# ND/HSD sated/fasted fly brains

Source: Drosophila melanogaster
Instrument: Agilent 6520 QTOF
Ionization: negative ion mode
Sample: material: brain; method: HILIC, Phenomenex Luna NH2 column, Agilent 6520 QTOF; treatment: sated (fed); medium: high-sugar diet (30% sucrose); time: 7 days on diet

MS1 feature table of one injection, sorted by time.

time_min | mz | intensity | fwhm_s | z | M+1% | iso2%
24.10 | 478.834 | 7.9e2 | 31 | - | - | -
24.10 | 152.932 | 7.2e2 | 35 | - | - | -
24.11 | 254.957 | 1.3e3 | 7 | - | - | -
24.11 | 196.906 | 1.3e3 | 6 | - | - | -
24.11 | 306.077 | 9.9e2 | 59 | - | - | -
24.11 | 253.020 | 7.1e2 | 12 | - | - | -
24.13 | 313.901 | 9.2e2 | 22 | - | - | -
24.13 | 285.047 | 7.9e2 | 16 | - | - | -
24.15 | 413.874 | 1.5e3 | 9 | - | - | -
24.15 | 198.954 | 1.2e3 | 37 | - | - | -
24.15 | 208.068 | 8.4e2 | 31 | - | - | -
24.15 | 735.769 | 7.9e2 | 34 | - | - | -
24.16 | 195.937 | 7.1e2 | 10 | - | - | -
24.18 | 477.839 | 1.5e3 | 116 | - | - | -
24.18 | 235.918 | 8.2e2 | 32 | - | - | -
24.18 | 759.768 | 7.7e2 | 60 | - | - | -
24.18 | 392.857 | 7.1e2 | 9 | - | - | -
24.20 | 399.862 | 1.3e3 | 124 | - | - | -
24.21 | 176.932 | 1.7e3 | 57 | - | - | -
24.21 | 354.855 | 1.5e3 | 137 | - | - | -
24.21 | 275.879 | 7.3e2 | 17 | - | - | -
24.25 | 252.924 | 1.9e3 | 109 | - | - | -
24.25 | 413.865 | 1.6e3 | 10 | - | - | -
24.25 | 255.234 | 1.0e3 | 31 | - | - | -
24.25 | 176.981 | 1.0e3 | 22 | - | - | -
24.25 | 287.912 | 7.4e2 | 42 | - | - | -
24.26 | 371.868 | 1.4e3 | 88 | - | - | -
24.26 | 379.909 | 1.0e3 | 34 | - | - | -
24.26 | 343.994 | 8.2e2 | 10 | - | - | -
24.26 | 332.885 | 7.4e2 | 12 | - | - | -
24.28 | 276.932 | 8.6e2 | 23 | - | - | -
24.30 | 330.905 | 1.5e3 | 26 | - | - | -
24.30 | 272.882 | 1.4e3 | 37 | - | - | -
24.30 | 639.782 | 1.2e3 | 148 | - | - | -
24.30 | 478.837 | 7.7e2 | 17 | - | - | -
24.31 | 212.912 | 1.4e3 | 49 | - | - | -
24.31 | 313.898 | 8.2e2 | 9 | - | - | -
24.31 | 613.784 | 7.5e2 | 75 | - | - | -
24.33 | 260.918 | 1.9e3 | 79 | - | - | -
24.33 | 330.848 | 7.9e2 | 17 | - | - | -
24.33 | 332.891 | 7.8e2 | 32 | - | - | -
24.35 | 657.792 | 1.3e3 | 137 | - | - | -
24.35 | 596.809 | 1.2e3 | 26 | - | - | -
24.36 | 477.836 | 1.2e3 | 7 | - | - | -
24.38 | 339.897 | 1.1e3 | 49 | - | - | -
24.38 | 968.002 | 7.4e2 | 47 | - | - | -
24.40 | 432.829 | 1.0e3 | 43 | - | - | -
24.40 | 143.108 | 8.3e2 | 30 | - | - | -
24.40 | 276.881 | 8.0e2 | 28 | - | - | -
24.40 | 334.874 | 7.2e2 | 7 | - | - | -
24.41 | 197.039 | 1.1e3 | 39 | - | - | -
24.41 | 176.977 | 9.4e2 | 20 | - | - | -
24.41 | 426.021 | 7.9e2 | 8 | - | - | -
24.41 | 373.864 | 7.7e2 | 13 | - | - | -
24.41 | 168.961 | 7.5e2 | 13 | - | - | -
24.43 | 155.061 | 1.3e3 | 22 | - | - | -
24.43 | 343.999 | 8.5e2 | 20 | - | - | -
24.45 | 537.806 | 9.1e2 | 145 | - | - | -
24.45 | 516.812 | 7.8e2 | 8 | - | - | -
24.48 | 208.072 | 7.4e2 | 6 | - | - | -
24.50 | 233.045 | 9.7e2 | 32 | - | - | -
24.51 | 287.914 | 8.1e2 | 20 | - | - | -
24.51 | 175.958 | 7.1e2 | 25 | - | - | -
24.51 | 350.851 | 7.0e2 | 39 | - | - | -
24.53 | 196.908 | 1.6e3 | 35 | - | - | -
24.53 | 176.047 | 1.1e3 | 14 | - | - | -
24.55 | 516.803 | 9.6e2 | 5 | - | - | -
24.55 | 691.972 | 8.2e2 | 20 | - | - | -
24.55 | 502.839 | 7.6e2 | 7 | - | - | -
24.56 | 295.886 | 7.5e2 | 60 | - | - | -
24.56 | 381.908 | 7.2e2 | 19 | - | - | -
24.58 | 198.954 | 9.3e2 | 4 | - | - | -
24.58 | 392.852 | 7.2e2 | 21 | - | - | -
24.60 | 379.909 | 9.5e2 | 22 | - | - | -
24.60 | 235.919 | 8.0e2 | 7 | - | - | -
24.60 | 550.764 | 7.1e2 | 13 | - | - | -
24.61 | 254.907 | 2.1e3 | 70 | - | - | -
24.61 | 492.795 | 7.7e2 | 13 | - | - | -
24.63 | 314.895 | 1.5e3 | 8 | - | - | -
24.63 | 595.801 | 9.6e2 | 30 | - | - | -
24.63 | 378.993 | 8.4e2 | 15 | - | - | -
24.65 | 371.871 | 1.2e3 | 14 | - | - | -
24.65 | 317.890 | 7.8e2 | 23 | - | - | -
24.66 | 138.937 | 1.7e3 | 35 | - | - | -
24.66 | 413.861 | 1.6e3 | 22 | - | - | -
24.68 | 330.846 | 8.7e2 | 20 | - | - | -
24.68 | 152.932 | 7.8e2 | 27 | - | - | -
24.70 | 374.854 | 1.4e3 | 11 | - | - | -
24.70 | 399.865 | 1.2e3 | 9 | - | - | -
24.70 | 343.996 | 7.9e2 | 34 | - | - | -
24.71 | 560.806 | 1.2e3 | 118 | - | - | -
24.73 | 254.955 | 1.1e3 | 26 | - | - | -
24.73 | 761.767 | 8.4e2 | 128 | - | - | -
24.73 | 340.894 | 7.3e2 | 15 | - | - | -
24.75 | 314.890 | 1.2e3 | 24 | - | - | -
24.75 | 550.770 | 8.1e2 | 65 | - | - | -
24.76 | 358.880 | 1.7e3 | 181 | - | - | -
24.76 | 683.789 | 8.9e2 | 222 | - | - | -
24.76 | 198.954 | 8.8e2 | 45 | - | - | -
24.76 | 175.954 | 8.7e2 | 48 | - | - | -
24.76 | 285.047 | 8.2e2 | 38 | - | - | -
24.76 | 658.793 | 8.0e2 | 14 | - | - | -
24.78 | 196.906 | 1.7e3 | 6 | - | - | -
24.80 | 371.866 | 1.3e3 | 25 | - | - | -
24.80 | 276.928 | 1.1e3 | 10 | - | - | -
24.80 | 452.823 | 7.5e2 | 40 | - | - | -
24.81 | 272.879 | 1.4e3 | 14 | - | - | -
24.81 | 176.980 | 1.0e3 | 21 | - | - | -
24.83 | 501.838 | 1.4e3 | 100 | - | - | -
24.85 | 378.990 | 8.5e2 | 74 | - | - | -
24.86 | 581.810 | 8.1e2 | 44 | - | - | -
24.88 | 259.921 | 2.1e3 | 189 | - | - | -
24.90 | 413.824 | 1.3e3 | 14 | - | - | -
24.90 | 521.848 | 7.2e2 | 22 | - | - | -
24.91 | 354.856 | 1.6e3 | 123 | - | - | -
24.91 | 399.861 | 1.1e3 | 22 | - | - | -
24.93 | 214.914 | 2.4e3 | 197 | - | - | -
24.93 | 413.875 | 1.8e3 | 14 | - | - | -
24.93 | 502.839 | 9.6e2 | 21 | - | - | -
24.93 | 276.929 | 9.5e2 | 10 | - | - | -
24.93 | 233.042 | 8.7e2 | 11 | - | - | -
24.95 | 208.069 | 1.0e3 | 21 | - | - | -
24.95 | 176.979 | 1.0e3 | 15 | - | - | -
24.96 | 254.960 | 8.8e2 | 8 | - | - | -
24.98 | 253.020 | 8.6e2 | 25 | - | - | -
24.98 | 559.809 | 7.3e2 | 130 | - | - | -
25.00 | 330.901 | 1.3e3 | 15 | - | - | -
25.00 | 550.771 | 8.3e2 | 9 | - | - | -
25.01 | 630.794 | 9.1e2 | 104 | - | - | -
25.01 | 330.847 | 7.4e2 | 12 | - | - | -
25.01 | 168.964 | 7.1e2 | 32 | - | - | -
25.03 | 176.931 | 1.7e3 | 24 | - | - | -
25.03 | 371.871 | 1.1e3 | 12 | - | - | -
25.03 | 276.881 | 8.6e2 | 35 | - | - | -
25.03 | 211.917 | 7.3e2 | 19 | - | - | -
25.05 | 339.895 | 1.3e3 | 35 | - | - | -
25.05 | 621.823 | 7.7e2 | 84 | - | - | -
25.08 | 314.887 | 1.3e3 | 5 | 1 | 31 | -
25.10 | 516.802 | 1.0e3 | 26 | - | - | -
25.10 | 275.880 | 7.9e2 | 7 | - | - | -
25.11 | 501.837 | 1.1e3 | 7 | - | - | -
25.11 | 595.790 | 8.8e2 | 10 | - | - | -
25.11 | 759.770 | 8.5e2 | 63 | - | - | -
25.11 | 1041.032 | 8.3e2 | 13 | - | - | -
25.11 | 623.819 | 7.0e2 | 116 | - | - | -
25.16 | 399.865 | 1.2e3 | 19 | - | - | -
25.16 | 313.901 | 1.0e3 | 60 | - | - | -
25.16 | 320.882 | 7.7e2 | 17 | - | - | -
25.20 | 348.857 | 8.3e2 | 17 | - | - | -
25.20 | 296.879 | 7.3e2 | 28 | - | - | -
25.21 | 499.842 | 1.5e3 | 142 | - | - | -
25.21 | 157.126 | 1.2e3 | 5 | - | - | -
25.21 | 432.834 | 1.0e3 | 5 | - | - | -
25.21 | 595.803 | 9.0e2 | 7 | - | - | -
25.23 | 374.855 | 1.4e3 | 48 | - | - | -
25.23 | 373.864 | 7.7e2 | 15 | - | - | -
25.23 | 320.889 | 7.3e2 | 7 | - | - | -
25.25 | 254.958 | 1.3e3 | 6 | - | - | -
25.25 | 373.858 | 7.0e2 | 11 | - | - | -
25.26 | 340.893 | 7.0e2 | 10 | - | - | -
25.28 | 285.049 | 8.8e2 | 10 | - | - | -
25.30 | 544.843 | 7.5e2 | 22 | - | - | -
25.31 | 330.906 | 2.0e3 | 25 | - | - | -
25.31 | 255.233 | 9.6e2 | 47 | - | - | -
25.31 | 235.918 | 8.1e2 | 14 | - | - | -
25.33 | 595.788 | 9.7e2 | 7 | - | - | -
25.33 | 276.927 | 7.9e2 | 6 | - | - | -
25.35 | 175.958 | 8.8e2 | 14 | - | - | -
25.36 | 700.792 | 9.6e2 | 12 | - | - | -
25.36 | 761.762 | 7.5e2 | 8 | - | - | -
25.41 | 521.845 | 8.2e2 | 15 | - | - | -
25.41 | 613.779 | 7.6e2 | 19 | - | - | -
25.41 | 535.087 | 7.5e2 | 6 | - | - | -
25.43 | 442.870 | 1.4e3 | 205 | - | - | -
25.43 | 295.889 | 7.5e2 | 30 | - | - | -
25.45 | 560.805 | 1.2e3 | 61 | - | - | -
25.46 | 254.906 | 2.2e3 | 117 | - | - | -
25.46 | 259.920 | 2.1e3 | 26 | - | - | -
25.46 | 358.880 | 1.9e3 | 31 | - | - | -
25.46 | 374.858 | 1.6e3 | 6 | - | - | -
25.46 | 212.913 | 1.4e3 | 39 | - | - | -
25.46 | 501.840 | 1.3e3 | 40 | - | - | -
25.46 | 270.930 | 9.7e2 | 9 | - | - | -
25.46 | 141.015 | 8.2e2 | 8 | - | - | -
25.46 | 168.964 | 7.7e2 | 8 | - | - | -
25.46 | 216.916 | 7.3e2 | 9 | - | - | -
25.48 | 176.931 | 2.0e3 | 109 | - | - | -
25.48 | 553.818 | 1.2e3 | 100 | - | - | -
25.48 | 197.039 | 1.0e3 | 50 | - | - | -
25.48 | 317.892 | 9.2e2 | 32 | - | - | -
25.48 | 337.060 | 7.9e2 | 19 | - | - | -
25.48 | 733.767 | 7.4e2 | 29 | - | - | -
25.50 | 192.903 | 2.7e3 | 258 | - | - | -
25.50 | 311.903 | 2.0e3 | 89 | - | - | -
25.50 | 390.866 | 1.5e3 | 99 | - | - | -
25.50 | 332.887 | 1.2e3 | 15 | - | - | -
25.50 | 734.769 | 1.1e3 | 151 | - | - | -
25.50 | 593.777 | 7.2e2 | 30 | - | - | -
25.51 | 638.782 | 2.4e3 | 317 | - | - | -
25.51 | 681.792 | 9.4e2 | 109 | - | - | -
25.51 | 313.903 | 8.5e2 | 7 | - | - | -
25.53 | 477.836 | 1.5e3 | 13 | - | - | -
25.53 | 399.862 | 1.4e3 | 42 | - | - | -
25.53 | 364.889 | 1.1e3 | 82 | - | - | -
25.53 | 379.908 | 1.1e3 | 53 | - | - | -
25.53 | 502.835 | 1.1e3 | 93 | - | - | -
25.53 | 236.913 | 9.5e2 | 10 | - | - | -
25.53 | 550.767 | 9.3e2 | 33 | - | - | -
25.53 | 812.748 | 7.2e2 | 99 | 1 | 62 | -
25.55 | 138.939 | 1.7e3 | 65 | - | - | -
25.55 | 700.797 | 1.1e3 | 90 | 1 | 60 | 40
25.55 | 672.753 | 9.1e2 | 42 | - | - | -
25.55 | 452.822 | 7.4e2 | 7 | - | - | -
25.56 | 314.892 | 1.5e3 | 28 | - | - | -
25.56 | 554.816 | 1.1e3 | 164 | - | - | -
25.56 | 699.792 | 7.0e2 | 32 | - | - | -
25.58 | 372.863 | 2.2e3 | 314 | - | - | -
25.58 | 150.938 | 1.4e3 | 54 | - | - | -
25.58 | 235.919 | 8.9e2 | 42 | - | - | -
25.58 | 208.070 | 7.9e2 | 51 | - | - | -
25.58 | 984.002 | 7.5e2 | 14 | - | - | -
25.60 | 537.805 | 8.8e2 | 40 | - | - | -
25.61 | 520.847 | 1.8e3 | 153 | - | - | -
25.61 | 535.084 | 8.7e2 | 22 | - | - | -
25.61 | 551.818 | 7.8e2 | 11 | - | - | -
25.61 | 340.893 | 7.3e2 | 17 | - | - | -
25.63 | 413.873 | 1.7e3 | 33 | - | - | -
25.63 | 596.815 | 1.4e3 | 111 | 1 | 37 | -
25.63 | 838.744 | 9.2e2 | 208 | - | - | -
25.63 | 357.880 | 7.3e2 | 18 | - | - | -
25.65 | 137.937 | 1.8e3 | 187 | - | - | -
25.65 | 186.976 | 1.7e3 | 135 | - | - | -
25.65 | 356.846 | 7.6e2 | 31 | - | - | -
25.65 | 614.783 | 7.4e2 | 85 | - | - | -
25.66 | 353.858 | 1.4e3 | 152 | - | - | -
25.66 | 233.043 | 1.0e3 | 7 | - | - | -
25.66 | 658.791 | 1.0e3 | 55 | - | - | -
25.68 | 330.905 | 1.8e3 | 38 | - | - | -
25.70 | 656.792 | 2.4e3 | 327 | - | - | -
25.70 | 313.901 | 9.6e2 | 9 | - | - | -
25.70 | 431.835 | 9.1e2 | 72 | - | - | -
25.71 | 594.776 | 2.3e3 | 359 | - | - | -
25.71 | 98.953 | 1.5e3 | 151 | - | - | -
25.71 | 141.017 | 1.0e3 | 8 | - | - | -
25.71 | 761.767 | 8.5e2 | 121 | - | - | -
25.73 | 252.927 | 1.4e3 | 6 | - | - | -
25.73 | 254.958 | 1.1e3 | 30 | - | - | -
25.73 | 759.770 | 8.3e2 | 41 | - | - | -
25.73 | 392.856 | 7.5e2 | 24 | - | - | -
25.75 | 371.868 | 1.6e3 | 30 | - | - | -
25.76 | 332.892 | 1.0e3 | 5 | - | - | -
25.76 | 550.771 | 8.8e2 | 7 | - | - | -
25.78 | 956.976 | 1.2e3 | 41 | - | - | -
25.78 | 330.847 | 1.1e3 | 39 | - | - | -
25.78 | 595.794 | 1.0e3 | 23 | - | - | -
25.78 | 253.020 | 9.7e2 | 58 | - | - | -
25.78 | 152.930 | 8.8e2 | 30 | - | - | -
25.78 | 296.882 | 7.9e2 | 12 | - | - | -
25.80 | 373.864 | 8.4e2 | 14 | - | - | -
25.80 | 700.791 | 8.1e2 | 6 | - | - | -
25.81 | 581.812 | 7.9e2 | 55 | - | - | -
25.81 | 759.762 | 7.3e2 | 7 | - | - | -
25.81 | 492.799 | 7.0e2 | 32 | - | - | -
25.83 | 288.910 | 2.3e3 | 146 | - | - | -
25.83 | 413.826 | 1.8e3 | 10 | - | - | -
25.83 | 314.888 | 1.4e3 | 11 | - | - | -
25.83 | 255.233 | 9.5e2 | 49 | - | - | -
25.84 | 455.835 | 1.8e3 | 166 | - | - | -
25.84 | 358.880 | 1.6e3 | 99 | - | - | -
25.84 | 198.953 | 1.0e3 | 42 | - | - | -
25.84 | 701.797 | 7.3e2 | 14 | - | - | -
25.86 | 760.766 | 1.4e3 | 149 | - | - | -
25.86 | 655.794 | 1.2e3 | 208 | - | - | -
25.86 | 516.810 | 8.0e2 | 14 | - | - | -
25.88 | 330.900 | 1.6e3 | 11 | - | - | -
25.88 | 681.786 | 8.7e2 | 20 | - | - | -
25.88 | 276.930 | 8.4e2 | 20 | - | - | -
25.89 | 175.953 | 7.1e2 | 13 | - | - | -
25.91 | 379.908 | 9.5e2 | 25 | - | - | -
25.93 | 134.973 | 1.1e3 | 24 | - | - | -
25.94 | 176.977 | 8.1e2 | 13 | - | - | -
25.96 | 477.839 | 1.7e3 | 49 | - | - | -
25.96 | 441.867 | 1.5e3 | 14 | - | - | -
25.96 | 657.791 | 1.5e3 | 153 | - | - | -
25.96 | 254.953 | 9.7e2 | 7 | - | - | -
25.98 | 212.911 | 1.1e3 | 8 | - | - | -
25.98 | 337.063 | 7.5e2 | 12 | - | - | -
25.98 | 306.076 | 7.1e2 | 58 | - | - | -
25.99 | 374.852 | 1.5e3 | 41 | - | - | -
25.99 | 1030.012 | 1.0e3 | 76 | - | - | -
25.99 | 168.963 | 7.7e2 | 63 | - | - | -
26.01 | 501.837 | 1.4e3 | 18 | - | - | -
26.01 | 691.976 | 9.7e2 | 21 | - | - | -
26.01 | 968.002 | 8.3e2 | 14 | - | - | -
26.01 | 296.876 | 7.3e2 | 10 | - | - | -
26.03 | 432.829 | 1.3e3 | 48 | - | - | -
26.03 | 332.885 | 1.2e3 | 11 | - | - | -
26.04 | 554.815 | 1.1e3 | 42 | - | - | -
26.04 | 313.897 | 8.3e2 | 15 | - | - | -
26.04 | 175.955 | 8.1e2 | 13 | - | - | -
26.06 | 413.861 | 1.9e3 | 10 | - | - | -
26.06 | 595.790 | 1.1e3 | 14 | - | - | -
26.06 | 759.765 | 8.5e2 | 5 | - | - | -
26.06 | 330.846 | 8.4e2 | 9 | - | - | -
26.08 | 520.846 | 1.6e3 | 25 | - | - | -
26.08 | 551.815 | 9.3e2 | 13 | - | - | -
26.08 | 287.911 | 9.0e2 | 67 | - | - | -
26.09 | 196.903 | 1.7e3 | 17 | - | - | -
26.09 | 431.831 | 8.8e2 | 15 | - | - | -
26.09 | 291.085 | 8.4e2 | 6 | - | - | -
26.11 | 143.107 | 7.4e2 | 97 | - | - | -
26.13 | 658.787 | 1.1e3 | 25 | - | - | -
26.13 | 426.024 | 9.7e2 | 16 | - | - | -
26.14 | 252.923 | 1.7e3 | 32 | - | - | -
26.14 | 314.890 | 1.4e3 | 20 | - | - | -
26.14 | 374.855 | 1.4e3 | 37 | - | - | -
26.14 | 681.797 | 7.7e2 | 28 | - | - | -
26.14 | 208.067 | 7.3e2 | 11 | - | - | -
26.14 | 337.059 | 7.1e2 | 17 | - | - | -
26.16 | 260.919 | 1.8e3 | 39 | - | - | -
26.16 | 295.892 | 7.8e2 | 13 | - | - | -
26.18 | 505.989 | 1.9e3 | 13 | - | - | -
26.18 | 490.801 | 1.8e3 | 255 | - | - | -
26.18 | 176.045 | 1.2e3 | 105 | - | - | -
26.18 | 276.928 | 9.1e2 | 27 | - | - | -
26.19 | 330.906 | 1.5e3 | 5 | - | - | -
26.19 | 378.992 | 7.4e2 | 7 | - | - | -
26.21 | 699.793 | 7.7e2 | 42 | - | - | -
26.21 | 296.881 | 7.2e2 | 9 | - | - | -
26.23 | 560.809 | 9.8e2 | 14 | 1 | 53 | -
26.23 | 330.847 | 9.2e2 | 21 | - | - | -
26.23 | 550.767 | 8.8e2 | 24 | - | - | -
26.24 | 285.048 | 1.0e3 | 59 | - | - | -
26.24 | 176.976 | 8.8e2 | 6 | - | - | -
26.26 | 621.824 | 8.2e2 | 72 | - | - | -
26.28 | 208.071 | 7.8e2 | 26 | - | - | -
26.31 | 672.756 | 7.9e2 | 61 | - | - | -
26.34 | 639.783 | 1.1e3 | 85 | - | - | -
26.36 | 432.831 | 1.2e3 | 65 | - | - | -
26.36 | 502.838 | 1.0e3 | 9 | - | - | -
26.36 | 681.788 | 7.7e2 | 11 | - | - | -
26.38 | 196.907 | 1.5e3 | 9 | - | - | -
26.38 | 699.800 | 9.6e2 | 29 | - | - | -
26.38 | 120.038 | 8.0e2 | 6 | - | - | -
26.39 | 270.929 | 1.0e3 | 11 | - | - | -
26.41 | 176.980 | 9.6e2 | 13 | - | - | -
26.41 | 152.932 | 7.6e2 | 38 | - | - | -
26.43 | 272.880 | 1.1e3 | 12 | - | - | -
26.44 | 596.812 | 1.3e3 | 23 | - | - | -
26.44 | 332.891 | 9.8e2 | 16 | - | - | -
26.44 | 248.972 | 7.5e2 | 28 | - | - | -
26.46 | 276.928 | 9.1e2 | 18 | - | - | -
26.46 | 716.761 | 7.6e2 | 74 | - | - | -
26.46 | 340.891 | 7.2e2 | 51 | - | - | -
26.48 | 253.016 | 7.8e2 | 17 | - | - | -
26.49 | 364.890 | 1.1e3 | 36 | - | - | -
26.51 | 492.799 | 7.9e2 | 55 | - | - | -
26.54 | 708.775 | 8.0e2 | 34 | - | - | -
26.54 | 94.982 | 7.5e2 | 25 | - | - | -
26.56 | 1030.014 | 1.1e3 | 64 | - | - | -
26.56 | 760.773 | 1.0e3 | 12 | - | - | -
26.56 | 285.050 | 1.0e3 | 14 | - | - | -
26.58 | 621.820 | 7.6e2 | 26 | - | - | -
26.58 | 253.020 | 7.4e2 | 5 | - | - | -
26.58 | 478.841 | 7.2e2 | 10 | - | - | -
26.59 | 196.909 | 1.7e3 | 11 | - | - | -
26.59 | 255.233 | 7.8e2 | 24 | - | - | -
26.61 | 366.883 | 7.9e2 | 19 | - | - | -
26.63 | 516.806 | 1.0e3 | 27 | - | - | -
26.63 | 198.951 | 9.0e2 | 12 | - | - | -
26.64 | 392.857 | 8.5e2 | 23 | - | - | -
26.66 | 734.771 | 1.1e3 | 93 | - | - | -
26.68 | 880.022 | 2.5e3 | 106 | - | - | -
26.68 | 1041.043 | 2.0e3 | 19 | - | - | -
26.68 | 197.038 | 9.8e2 | 29 | - | - | -
26.69 | 176.979 | 1.1e3 | 28 | - | - | -
26.69 | 364.887 | 1.1e3 | 19 | - | - | -
26.69 | 550.769 | 9.9e2 | 94 | - | - | -
26.69 | 150.940 | 9.8e2 | 9 | - | - | -
26.69 | 337.060 | 7.4e2 | 24 | - | - | -
26.71 | 270.932 | 1.1e3 | 10 | - | - | -
26.73 | 390.863 | 1.0e3 | 24 | - | - | -
26.74 | 186.975 | 1.7e3 | 57 | - | - | -
26.74 | 681.790 | 8.1e2 | 13 | - | - | -
26.76 | 252.924 | 1.4e3 | 42 | - | - | -
26.76 | 332.887 | 8.6e2 | 15 | - | - | -
26.79 | 595.792 | 1.2e3 | 22 | - | - | -
26.81 | 254.955 | 9.7e2 | 30 | - | - | -
26.81 | 759.763 | 7.2e2 | 12 | - | - | -
26.83 | 330.849 | 1.1e3 | 15 | - | - | -
26.84 | 390.868 | 1.1e3 | 6 | - | - | -
26.84 | 348.855 | 7.8e2 | 28 | - | - | -
26.86 | 413.826 | 1.5e3 | 5 | - | - | -
26.88 | 255.236 | 9.7e2 | 8 | - | - | -
26.88 | 208.067 | 7.8e2 | 17 | - | - | -
26.88 | 674.792 | 7.1e2 | 10 | - | - | -
26.89 | 672.751 | 7.4e2 | 109 | - | - | -
26.91 | 259.921 | 2.5e3 | 133 | - | - | -
26.91 | 374.853 | 1.2e3 | 49 | 1 | 27 | -
26.91 | 285.048 | 1.1e3 | 19 | - | - | -
